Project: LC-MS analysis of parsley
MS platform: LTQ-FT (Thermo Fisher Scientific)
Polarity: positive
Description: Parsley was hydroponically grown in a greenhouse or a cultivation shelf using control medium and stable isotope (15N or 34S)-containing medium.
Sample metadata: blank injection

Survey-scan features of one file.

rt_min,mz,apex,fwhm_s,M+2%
102.46,486.4159,6.0e3,22,-
102.46,352.3157,5.5e3,10,-
102.46,471.2205,5.3e3,14,-
102.49,492.3172,7.3e3,10,-
102.49,397.3791,7.2e3,17,-
102.49,356.4831,6.5e3,20,-
102.49,672.5061,5.5e3,21,-
102.49,796.7038,5.1e3,21,-
102.49,608.3289,5.1e3,23,-
102.49,546.4004,4.9e3,25,-
102.49,590.3545,4.7e3,33,-
102.49,526.4322,4.7e3,27,-
102.52,472.3996,9.6e3,39,-
102.52,660.5055,8.5e3,46,-
102.52,612.4835,5.5e3,44,-
102.52,679.4406,4.9e3,8,-
102.52,590.3908,4.8e3,19,-
102.56,600.4843,9.7e3,37,-
102.56,448.2906,8.8e3,69,-
102.56,420.2598,8.4e3,31,-
102.56,546.3283,8.1e3,50,-
102.56,335.2947,8.0e3,10,-
102.56,425.0404,7.7e3,12,-
102.56,516.2316,7.7e3,79,-
102.56,588.4474,6.7e3,119,-
102.56,460.2910,6.6e3,63,-
102.56,422.2751,4.2e3,16,-
102.59,249.2061,1.0e4,8,-
102.59,352.3097,7.4e3,12,-
102.59,578.3540,6.8e3,60,-
102.59,482.4057,5.9e3,10,-
102.59,626.3757,5.9e3,25,-
102.63,410.2387,1.0e4,111,-
102.63,568.3335,8.4e3,35,-
102.63,453.4053,6.3e3,8,-
102.63,352.3163,6.1e3,11,-
102.63,1045.8130,4.8e3,8,-
102.63,656.4738,4.5e3,40,-
102.66,500.4314,8.6e3,44,-
102.66,534.3279,8.3e3,71,-
